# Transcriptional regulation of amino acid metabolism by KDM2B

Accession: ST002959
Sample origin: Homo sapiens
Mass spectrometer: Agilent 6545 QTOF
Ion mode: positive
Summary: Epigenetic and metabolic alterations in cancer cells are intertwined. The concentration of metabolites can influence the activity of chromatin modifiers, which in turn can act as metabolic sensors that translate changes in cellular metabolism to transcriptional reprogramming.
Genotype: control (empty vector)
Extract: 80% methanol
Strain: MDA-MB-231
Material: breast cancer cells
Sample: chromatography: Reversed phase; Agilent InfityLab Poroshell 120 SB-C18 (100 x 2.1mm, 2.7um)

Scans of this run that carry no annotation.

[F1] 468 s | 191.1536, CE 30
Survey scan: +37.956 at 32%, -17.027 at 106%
[
* mz=57.0709 int=161
* mz=59.0499 int=157
* mz=89.9406 int=31
* mz=90.9481 int=30
* mz=93.0366 int=100
* mz=95.0169 int=28
* mz=100.1131 int=64
* mz=105.9350 int=46
* mz=113.9641 int=95
* mz=117.9351 int=31
* mz=119.9516 int=28
* mz=127.9568 int=74
* mz=128.9507 int=242
* mz=135.0833 int=69
* mz=145.9668 int=154
* mz=146.9623 int=72
* mz=148.1127 int=218
* mz=149.9611 int=48
* mz=163.9778 int=77
* mz=172.1155 int=44
* mz=177.9567 int=85
* mz=191.1536 int=1000
]

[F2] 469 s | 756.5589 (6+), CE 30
[
* mz=560.3250 int=294
* mz=569.2598 int=353
* mz=679.8611 int=1000
* mz=680.3608 int=662
* mz=680.8702 int=384
* mz=689.3550 int=541
* mz=773.3174 int=354
* mz=789.3011 int=333
* mz=802.4464 int=305
* mz=838.3625 int=258
* mz=844.4738 int=273
* mz=862.9734 int=285
* mz=863.7193 int=260
* mz=881.2504 int=371
* mz=881.4917 int=281
* mz=902.3515 int=787
* mz=903.4961 int=647
* mz=904.4958 int=238
* mz=1032.5261 int=744
* mz=1033.5377 int=298
* mz=1358.7180 int=755
* mz=1359.7281 int=504
]

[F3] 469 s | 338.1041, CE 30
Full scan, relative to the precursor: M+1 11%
[
* mz=91.0552 int=22
* mz=100.0401 int=33
* mz=128.0533 int=53
* mz=129.0565 int=23
* mz=130.0483 int=168
* mz=131.0511 int=18
* mz=159.0912 int=55
* mz=160.0430 int=46
* mz=161.0443 int=25
* mz=162.0371 int=165
* mz=176.0694 int=143
* mz=177.0730 int=50
* mz=178.0762 int=27
* mz=257.1300 int=64
* mz=258.1339 int=23
* mz=289.0992 int=24
* mz=291.0993 int=249
* mz=292.1008 int=74
* mz=338.1075 int=1000
]

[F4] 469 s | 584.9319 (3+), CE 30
[
* mz=121.0834 int=227
* mz=129.1024 int=241
* mz=136.0610 int=300
* mz=166.0851 int=870
* mz=188.0730 int=784
* mz=201.1226 int=440
* mz=203.0489 int=310
* mz=221.0924 int=406
* mz=228.0659 int=229
* mz=231.0446 int=261
* mz=233.0963 int=1000
* mz=245.0911 int=253
* mz=246.0766 int=565
* mz=261.0895 int=517
* mz=280.1291 int=317
* mz=344.1428 int=234
* mz=376.1175 int=536
* mz=507.8316 int=221
* mz=671.8158 int=217
* mz=686.7933 int=234
* mz=1071.4532 int=234
* mz=1115.5465 int=289
]

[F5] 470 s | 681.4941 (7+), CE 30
[
* mz=391.1951 int=191
* mz=405.6827 int=660
* mz=406.1852 int=349
* mz=419.6785 int=420
* mz=420.1802 int=213
* mz=519.2882 int=239
* mz=525.6080 int=181
* mz=525.9396 int=187
* mz=648.3370 int=189
* mz=688.8633 int=270
* mz=689.3609 int=246
* mz=739.3760 int=219
* mz=776.3867 int=254
* mz=787.8989 int=1000
* mz=788.4026 int=925
* mz=788.9039 int=540
* mz=838.3627 int=412
* mz=905.4467 int=346
* mz=906.4340 int=217
* mz=1018.5139 int=208
* mz=1119.5500 int=255
* mz=1248.6140 int=181
]

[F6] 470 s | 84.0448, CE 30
[
* mz=55.0553 int=61
* mz=56.0503 int=209
* mz=56.9656 int=13
* mz=71.9525 int=11
* mz=84.0447 int=1000
]

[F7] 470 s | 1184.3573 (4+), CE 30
[
* mz=569.2599 int=148
* mz=787.8983 int=173
* mz=1180.3644 int=169
* mz=1184.3748 int=180
* mz=1248.6031 int=149
* mz=1346.4026 int=193
* mz=1346.7307 int=152
* mz=1374.7275 int=195
* mz=1389.7333 int=151
* mz=1403.2450 int=190
* mz=1454.7238 int=263
* mz=1455.0923 int=182
* mz=1455.4082 int=200
* mz=1460.1063 int=259
* mz=1460.4240 int=775
* mz=1460.7416 int=1000
* mz=1461.1123 int=779
* mz=1461.4302 int=607
* mz=1461.7482 int=244
* mz=1574.8268 int=753
* mz=1575.7775 int=627
* mz=1576.7882 int=239
]

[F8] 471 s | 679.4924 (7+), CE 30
[
* mz=519.2846 int=253
* mz=525.6080 int=178
* mz=569.2551 int=298
* mz=648.3370 int=184
* mz=688.8633 int=163
* mz=689.3781 int=170
* mz=739.8911 int=167
* mz=773.3181 int=169
* mz=776.3867 int=223
* mz=778.8959 int=169
* mz=787.8973 int=1000
* mz=788.4039 int=764
* mz=788.8979 int=338
* mz=789.3078 int=179
* mz=902.3534 int=329
* mz=903.3616 int=192
* mz=905.4493 int=340
* mz=906.4263 int=245
* mz=1018.5138 int=191
* mz=1119.5450 int=276
* mz=1120.5812 int=212
* mz=1248.6207 int=281
]

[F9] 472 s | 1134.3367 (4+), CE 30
[
* mz=679.8640 int=151
* mz=1045.5537 int=139
* mz=1059.8719 int=124
* mz=1118.5913 int=153
* mz=1118.8397 int=169
* mz=1134.3326 int=140
* mz=1266.6603 int=184
* mz=1330.7045 int=126
* mz=1358.7164 int=1000
* mz=1359.7156 int=575
* mz=1360.7152 int=252
* mz=1361.7147 int=131
* mz=1372.4052 int=170
* mz=1372.7428 int=355
* mz=1373.0804 int=172
* mz=1373.4183 int=181
* mz=1387.7709 int=129
* mz=1393.3776 int=166
* mz=1393.7229 int=360
* mz=1394.0685 int=318
* mz=1394.4141 int=285
* mz=1394.7599 int=216
]

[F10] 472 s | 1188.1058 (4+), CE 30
[
* mz=787.9022 int=238
* mz=1172.8623 int=326
* mz=1173.1290 int=365
* mz=1173.3577 int=216
* mz=1184.1047 int=247
* mz=1189.6116 int=363
* mz=1374.7175 int=327
* mz=1438.7714 int=241
* mz=1444.7772 int=549
* mz=1445.0898 int=285
* mz=1460.1071 int=239
* mz=1465.0940 int=277
* mz=1465.4131 int=494
* mz=1465.7324 int=783
* mz=1466.1051 int=766
* mz=1466.4246 int=467
* mz=1466.7441 int=272
* mz=1574.8308 int=1000
* mz=1575.8322 int=724
* mz=1576.7827 int=328
* mz=1588.8002 int=330
* mz=1589.8147 int=342
]

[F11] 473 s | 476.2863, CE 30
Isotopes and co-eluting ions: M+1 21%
[
* mz=89.0605 int=58
* mz=103.0560 int=43
* mz=114.0599 int=112
* mz=115.0566 int=1000
* mz=133.0661 int=109
* mz=158.0852 int=55
* mz=159.0815 int=545
* mz=203.1091 int=215
* mz=213.0851 int=42
]

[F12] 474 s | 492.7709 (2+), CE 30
[
* mz=70.0662 int=293
* mz=70.7679 int=238
* mz=72.0817 int=1000
* mz=84.0813 int=176
* mz=86.0970 int=166
* mz=88.0402 int=191
* mz=90.0556 int=288
* mz=129.1025 int=287
* mz=156.0650 int=541
* mz=179.0494 int=183
* mz=184.0605 int=500
* mz=187.0717 int=218
* mz=205.0806 int=792
* mz=254.1526 int=228
* mz=291.0673 int=261
* mz=334.1044 int=287
* mz=369.1724 int=187
* mz=396.2262 int=231
* mz=414.2320 int=175
* mz=481.3154 int=252
* mz=550.2975 int=244
* mz=663.3906 int=268
]

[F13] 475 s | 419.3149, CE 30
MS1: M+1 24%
[
* mz=57.0710 int=458
* mz=71.0864 int=1000
* mz=72.0893 int=40
* mz=85.1018 int=553
* mz=149.0233 int=887
* mz=150.0273 int=51
]

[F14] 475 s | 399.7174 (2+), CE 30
[
* mz=58.0660 int=146
* mz=70.0657 int=860
* mz=71.6116 int=97
* mz=86.0970 int=116
* mz=87.0559 int=218
* mz=115.0507 int=168
* mz=116.0710 int=1000
* mz=117.0738 int=82
* mz=140.1441 int=98
* mz=169.1330 int=183
* mz=215.1385 int=178
* mz=219.0796 int=58
* mz=285.1631 int=199
* mz=342.6942 int=197
* mz=467.2688 int=108
* mz=488.2703 int=107
* mz=569.3262 int=129
* mz=587.3345 int=235
* mz=588.3428 int=78
* mz=655.3773 int=125
* mz=668.1317 int=61
* mz=684.3928 int=132
]

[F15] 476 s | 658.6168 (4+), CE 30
[
* mz=528.2811 int=313
* mz=626.5885 int=232
* mz=626.8427 int=522
* mz=627.0905 int=470
* mz=654.3546 int=453
* mz=654.6106 int=614
* mz=654.8627 int=464
* mz=658.6181 int=1000
* mz=695.8911 int=663
* mz=696.4012 int=330
* mz=731.4133 int=409
* mz=759.9292 int=507
* mz=760.4479 int=341
* mz=760.9454 int=308
* mz=795.4613 int=892
* mz=795.9501 int=886
* mz=796.4651 int=298
* mz=827.4199 int=357
* mz=914.4590 int=340
* mz=923.0164 int=233
* mz=931.5325 int=380
* mz=932.0451 int=355
]

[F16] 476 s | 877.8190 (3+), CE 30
[
* mz=730.0457 int=39
* mz=735.7286 int=56
* mz=762.0615 int=39
* mz=806.1025 int=48
* mz=829.4539 int=111
* mz=829.7726 int=84
* mz=830.1127 int=39
* mz=835.1268 int=225
* mz=835.4687 int=371
* mz=835.7869 int=317
* mz=836.1329 int=135
* mz=866.4706 int=60
* mz=866.8093 int=40
* mz=867.1483 int=48
* mz=872.1595 int=284
* mz=872.4772 int=300
* mz=872.8165 int=178
* mz=873.1606 int=147
* mz=877.8294 int=1000
* mz=1053.0978 int=46
* mz=1094.5731 int=55
* mz=1238.1768 int=43
]

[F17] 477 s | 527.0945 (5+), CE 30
[
* mz=494.7917 int=137
* mz=573.3282 int=185
* mz=573.6669 int=138
* mz=597.3370 int=255
* mz=597.5863 int=176
* mz=615.1011 int=179
* mz=621.3555 int=318
* mz=621.6934 int=368
* mz=622.0170 int=166
* mz=622.3409 int=164
* mz=622.5912 int=175
* mz=622.8418 int=148
* mz=629.3347 int=189
* mz=657.3213 int=1000
* mz=658.3309 int=242
* mz=695.8961 int=281
* mz=696.4012 int=136
* mz=751.4395 int=135
* mz=759.9312 int=178
* mz=760.4480 int=162
* mz=795.4635 int=335
* mz=795.9537 int=255
]

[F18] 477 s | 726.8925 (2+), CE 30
[
* mz=185.1642 int=677
* mz=213.0873 int=449
* mz=214.1185 int=113
* mz=216.0994 int=121
* mz=302.1347 int=1000
* mz=327.1991 int=146
* mz=723.3755 int=177
* mz=812.4207 int=465
* mz=813.4240 int=302
* mz=822.4315 int=140
* mz=911.4766 int=254
* mz=912.4953 int=128
* mz=939.4843 int=191
* mz=1025.5176 int=257
* mz=1026.5150 int=125
* mz=1052.5796 int=143
* mz=1123.6672 int=794
* mz=1124.6486 int=410
* mz=1126.5826 int=213
* mz=1151.6313 int=259
* mz=1240.6188 int=406
* mz=1241.6140 int=144
]

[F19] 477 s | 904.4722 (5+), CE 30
[
* mz=311.4035 int=292
* mz=348.2419 int=296
* mz=512.6741 int=297
* mz=679.8809 int=446
* mz=681.5654 int=320
* mz=715.5236 int=321
* mz=880.9708 int=342
* mz=1032.5302 int=517
* mz=1033.5378 int=652
* mz=1041.8124 int=581
* mz=1150.6307 int=344
* mz=1358.7173 int=1000
* mz=1359.7629 int=740
]

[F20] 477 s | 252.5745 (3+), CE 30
[
* mz=57.0706 int=741
* mz=58.0660 int=1000
* mz=60.1017 int=47
* mz=67.3174 int=46
* mz=71.0863 int=584
* mz=71.3851 int=91
* mz=85.1019 int=410
* mz=95.0863 int=72
* mz=98.9845 int=302
* mz=140.1439 int=537
* mz=141.0549 int=109
* mz=197.1174 int=360
* mz=205.9951 int=47
* mz=214.2106 int=50
* mz=226.1766 int=64
* mz=308.7936 int=220
* mz=309.2932 int=97
* mz=365.3144 int=209
* mz=477.4331 int=108
* mz=640.7636 int=64
]

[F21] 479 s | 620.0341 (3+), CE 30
[
* mz=171.1138 int=302
* mz=199.1067 int=445
* mz=233.1504 int=268
* mz=330.2002 int=375
* mz=621.8783 int=219
* mz=656.9207 int=370
* mz=657.4194 int=214
* mz=705.4331 int=210
* mz=728.9368 int=197
* mz=742.4554 int=262
* mz=742.9512 int=610
* mz=743.4316 int=428
* mz=750.9498 int=1000
* mz=751.4537 int=804
* mz=751.9687 int=338
* mz=755.9498 int=566
* mz=756.4432 int=625
* mz=764.9604 int=266
* mz=765.4659 int=224
* mz=850.0130 int=224
* mz=850.5098 int=256
* mz=855.4888 int=236
]

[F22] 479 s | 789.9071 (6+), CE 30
[
* mz=530.1980 int=284
* mz=569.2487 int=213
* mz=581.1544 int=196
* mz=619.7719 int=197
* mz=757.3151 int=212
* mz=776.3867 int=398
* mz=787.8990 int=942
* mz=788.4004 int=1000
* mz=833.7769 int=187
* mz=844.9629 int=253
* mz=886.3772 int=662
* mz=887.3792 int=352
* mz=905.4254 int=441
* mz=906.4340 int=197
* mz=935.5091 int=241
* mz=950.7827 int=218
* mz=1119.5857 int=335
]

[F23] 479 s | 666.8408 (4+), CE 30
[
* mz=187.0724 int=245
* mz=189.0878 int=237
* mz=217.0814 int=212
* mz=227.0661 int=977
* mz=245.0770 int=285
* mz=258.1104 int=229
* mz=288.1182 int=392
* mz=316.1153 int=1000
* mz=387.1532 int=404
* mz=773.9305 int=188
* mz=830.4758 int=173
* mz=909.4960 int=162
* mz=939.0198 int=170
* mz=959.0388 int=183
* mz=967.5170 int=168
* mz=982.0373 int=252
* mz=982.5320 int=176
* mz=1016.5443 int=232
* mz=1017.0329 int=191
* mz=1090.0876 int=244
* mz=1090.5645 int=282
* mz=1091.0781 int=183
]

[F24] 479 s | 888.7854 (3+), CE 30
[
* mz=227.0665 int=389
* mz=245.0765 int=128
* mz=288.1177 int=203
* mz=316.1157 int=1000
* mz=317.1147 int=145
* mz=387.1528 int=536
* mz=388.1508 int=89
* mz=502.1805 int=61
* mz=860.4738 int=67
* mz=959.0393 int=61
* mz=967.0079 int=63
* mz=967.5167 int=69
* mz=1016.5396 int=113
* mz=1017.0364 int=111
* mz=1017.5533 int=70
* mz=1032.5775 int=67
* mz=1033.0590 int=95
* mz=1090.0859 int=153
* mz=1090.5635 int=146
* mz=1091.0742 int=84
* mz=1139.6023 int=97
* mz=1140.1071 int=95
]

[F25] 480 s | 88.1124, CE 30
[
* mz=56.0503 int=48
* mz=69.0707 int=40
* mz=70.0657 int=1000
* mz=72.0451 int=40
* mz=72.9988 int=106
]

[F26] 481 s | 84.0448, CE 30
[
* mz=55.0551 int=51
* mz=56.0503 int=227
* mz=69.9174 int=30
* mz=71.9525 int=15
* mz=84.0447 int=1000
]

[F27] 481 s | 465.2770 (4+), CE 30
[
* mz=132.1023 int=1000
* mz=171.1133 int=281
* mz=226.1185 int=380
* mz=432.6048 int=324
* mz=438.2753 int=411
* mz=494.8231 int=301
* mz=607.3760 int=296
* mz=621.3830 int=639
* mz=621.8847 int=442
* mz=656.9075 int=386
* mz=657.4188 int=420
* mz=705.4299 int=325
* mz=705.9277 int=331
* mz=706.4261 int=379
* mz=706.9250 int=419
* mz=714.4359 int=324
* mz=742.9357 int=486
* mz=750.9511 int=600
* mz=751.4591 int=505
* mz=751.9673 int=301
* mz=755.9532 int=389
* mz=756.4464 int=373
]

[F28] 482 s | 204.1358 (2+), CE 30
[
* mz=84.0813 int=364
* mz=86.0970 int=182
* mz=101.1074 int=36
* mz=103.0549 int=69
* mz=120.0812 int=1000
* mz=121.0846 int=72
* mz=128.9508 int=50
* mz=129.1024 int=319
* mz=132.1019 int=40
* mz=147.1126 int=113
* mz=243.1702 int=104
* mz=260.1958 int=205
]

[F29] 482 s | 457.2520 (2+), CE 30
[
* mz=70.0657 int=772
* mz=72.0817 int=156
* mz=84.0447 int=111
* mz=86.0970 int=1000
* mz=102.0552 int=100
* mz=130.0495 int=119
* mz=148.0598 int=253
* mz=171.1130 int=162
* mz=185.1642 int=635
* mz=186.1673 int=71
* mz=199.1090 int=94
* mz=213.1587 int=360
* mz=231.0980 int=69
* mz=242.1478 int=204
* mz=243.1089 int=151
* mz=249.1065 int=110
* mz=267.1468 int=65
* mz=328.1498 int=112
* mz=341.2188 int=66
* mz=346.1611 int=167
* mz=356.1895 int=161
* mz=568.3483 int=78
]

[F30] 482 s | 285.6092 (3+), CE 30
[
* mz=86.0970 int=79
* mz=95.0863 int=38
* mz=109.1014 int=32
* mz=120.0813 int=109
* mz=132.1019 int=37
* mz=140.1440 int=1000
* mz=141.1471 int=78
* mz=165.0907 int=125
* mz=205.1229 int=34
* mz=251.1286 int=81
* mz=269.1369 int=102
* mz=302.2788 int=98
* mz=302.7788 int=55
* mz=338.2079 int=34
* mz=358.3430 int=30
* mz=464.4196 int=324
* mz=465.4158 int=60
* mz=490.4263 int=44
* mz=576.5490 int=131
* mz=577.5440 int=56
* mz=603.5488 int=163
* mz=604.5466 int=51
]
